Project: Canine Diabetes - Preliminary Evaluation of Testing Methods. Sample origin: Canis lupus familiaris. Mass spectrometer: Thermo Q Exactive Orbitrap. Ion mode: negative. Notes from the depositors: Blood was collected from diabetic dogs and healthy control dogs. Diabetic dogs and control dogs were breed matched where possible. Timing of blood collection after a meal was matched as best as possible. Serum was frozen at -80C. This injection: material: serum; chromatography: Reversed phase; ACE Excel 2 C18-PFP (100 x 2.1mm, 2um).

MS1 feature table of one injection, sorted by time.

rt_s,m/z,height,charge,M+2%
227,142.051,1.5e5,-,-
227,89.077,1.1e5,-,-
228,219.077,1.3e5,-,-
229,88.901,9.8e4,-,-
229,146.961,3.1e5,-,-
230,284.917,7.9e4,-,-
230,89.075,1.7e5,-,-
233,307.929,9.9e4,-,-
234,88.966,1.9e5,-,-
234,88.899,1.7e5,-,-
235,89.075,1.8e5,-,-
235,222.947,9.7e4,-,-
236,88.900,1.3e5,-,-
236,88.965,2.3e5,-,-
237,92.007,1.7e5,-,-
238,89.010,2.3e5,-,-
238,198.936,1.7e5,-,-
238,240.910,9.3e4,-,-
242,89.010,2.5e5,-,-
242,92.007,1.5e5,-,-
242,187.978,3.9e5,-,-
242,89.075,1.4e5,-,-
242,185.043,9.2e4,-,-
242,88.901,1.0e5,-,-
242,89.077,9.2e4,-,-
244,89.075,1.3e5,-,-
244,300.963,1.3e5,-,-
244,88.899,1.2e5,-,-
244,256.974,8.2e4,-,-
244,89.077,8.0e4,-,-
245,84.990,1.8e5,-,-
245,176.936,8.0e4,-,-
247,92.007,1.7e5,-,-
248,89.075,1.1e5,-,-
248,72.992,2.7e5,-,-
249,260.023,2.2e5,-,-
249,89.010,2.5e5,-,-
250,88.899,1.1e5,-,-
250,88.901,9.5e4,-,-
250,89.076,8.3e4,-,-
252,188.093,1.7e5,1,-
253,92.007,1.5e5,-,-
255,88.965,2.4e5,-,-
258,92.007,1.6e5,-,-
259,89.075,1.0e5,-,-
259,115.040,1.2e5,-,-
260,224.963,7.7e4,-,-
260,128.035,1.2e5,-,-
265,89.076,7.6e4,-,-
265,418.903,2.2e5,-,-
266,89.009,2.4e5,-,-
267,88.899,1.1e5,-,-
267,89.075,1.3e5,-,-
270,92.007,1.6e5,-,-
270,89.024,4.2e5,-,-
272,89.010,2.4e5,-,-
273,88.899,1.4e5,-,-
273,92.007,1.7e5,-,-
273,88.901,1.2e5,-,-
278,89.075,2.1e5,-,-
278,257.819,7.7e4,-,-
278,255.822,7.5e4,-,-
278,88.899,1.5e5,-,-
278,88.901,1.0e5,-,-
278,88.965,2.5e5,-,-
279,232.974,2.8e5,-,-
279,164.836,1.3e5,-,-
279,382.099,6.0e5,-,-
279,298.917,2.8e5,1,-
279,204.980,2.0e5,-,-
280,131.035,1.8e5,-,-
280,88.899,1.7e5,-,-
280,197.808,8.2e4,-,-
280,144.103,7.8e4,-,-
280,162.839,3.4e5,-,-
280,383.102,9.7e4,-,-
280,188.093,7.8e4,-,-
280,100.988,1.8e5,-,-
280,88.901,1.5e5,-,-
280,89.076,1.5e5,-,-
281,89.010,2.4e5,-,-
281,160.842,3.4e5,-,-
286,89.075,2.0e5,-,-
286,88.899,1.8e5,-,-
287,88.901,1.4e5,-,-
287,230.114,7.6e4,-,-
291,89.010,2.4e5,-,-
292,92.007,1.7e5,-,-
292,88.965,2.5e5,-,-
292,201.969,1.6e5,-,-
293,196.921,9.6e4,-,-
294,117.056,5.0e5,1,-
298,88.899,1.5e5,-,-
298,89.075,1.4e5,-,-
298,89.010,2.5e5,-,-
299,186.965,2.2e5,-,-
299,216.930,1.6e5,-,-
301,88.899,1.2e5,-,-
303,89.075,1.4e5,-,-
303,88.901,8.7e4,-,-
304,92.007,1.6e5,-,-
304,334.921,1.3e5,-,-
306,134.994,3.1e5,-,-
308,240.928,1.4e5,-,-
309,89.010,2.4e5,-,-
310,262.935,5.0e5,-,-
311,228.960,4.1e5,-,-
312,88.965,2.3e5,-,-
314,88.965,2.4e5,-,-
315,117.056,8.2e4,-,-
316,88.899,1.2e5,-,-
317,88.966,2.5e5,-,-
317,89.075,1.4e5,-,-
317,92.007,1.7e5,-,-
318,89.010,2.5e5,-,-
320,100.988,1.7e5,-,-
322,88.901,8.0e4,-,-
323,88.965,2.4e5,-,-
324,88.899,9.9e4,-,-
325,89.010,2.2e5,-,-
325,153.023,4.9e5,-,-
327,89.075,2.1e5,-,-
328,88.899,1.7e5,-,-
328,89.077,9.2e4,-,-
328,92.007,1.7e5,-,-
330,88.901,1.1e5,-,-
330,88.966,2.4e5,-,-
331,89.010,2.7e5,-,-
332,312.942,3.4e5,-,-
332,88.967,1.9e5,-,-
334,88.899,1.0e5,-,-
334,89.075,1.6e5,-,-
334,88.901,8.9e4,-,-
335,220.065,5.6e5,-,-
336,88.965,2.4e5,-,-
337,128.980,1.1e5,-,-
337,89.075,1.3e5,-,-
338,89.076,1.1e5,-,-
338,88.901,8.1e4,-,-
339,380.082,8.9e4,1,21
340,356.085,2.9e5,-,-
340,145.051,1.0e5,-,-
340,402.090,1.2e5,-,-
341,266.089,1.6e5,1,-
341,134.047,4.0e5,1,-
341,89.024,3.4e5,-,-
341,89.075,1.2e5,-,-
341,88.965,2.2e5,-,-
341,88.901,1.1e5,-,-
344,89.024,3.5e5,1,-
344,75.008,1.6e5,-,-
345,89.010,2.1e5,-,-
345,185.043,1.1e5,-,-
347,89.075,1.5e5,-,-
347,88.899,1.1e5,-,-
348,89.076,1.4e5,-,-
348,88.901,1.0e5,-,-
349,92.007,1.8e5,-,-
350,100.988,1.1e5,-,-
350,92.025,8.2e4,-,-
353,245.114,2.0e5,1,-
353,264.055,1.7e5,1,-
354,100.988,1.1e5,-,-
355,88.966,1.8e5,-,-
356,89.075,1.3e5,-,-
356,160.842,3.8e5,-,-
356,164.836,1.0e5,-,-
356,155.018,1.0e5,-,-
356,88.899,1.3e5,-,-
356,201.040,1.3e5,-,-
356,100.988,9.2e4,-,-
357,162.839,3.6e5,-,-
357,154.026,1.0e5,1,-
357,88.901,8.7e4,-,-
357,119.060,8.0e4,-,-
357,185.043,6.0e5,1,-
357,229.033,2.4e5,-,-
357,291.003,9.2e4,-,-
357,71.050,7.9e4,-,-
357,257.100,7.8e4,-,-
358,247.013,2.2e5,-,-
358,115.040,1.4e5,-,-
358,175.014,1.3e5,1,34
358,89.010,1.7e5,-,-
358,92.025,1.3e5,-,-
358,176.039,7.6e4,-,-
358,88.899,1.0e5,-,-
359,316.078,2.5e5,1,-
360,264.091,8.2e4,-,-
360,88.966,1.5e5,-,-
361,131.035,3.0e5,1,-
361,92.025,1.5e5,-,-
362,242.943,2.2e5,-,-
362,164.927,2.5e5,-,-
362,89.075,1.5e5,-,-
363,88.899,1.3e5,-,-
363,166.924,9.3e4,-,-
363,92.025,1.4e5,1,-
363,102.957,2.2e5,-,-
364,313.097,8.2e4,1,-
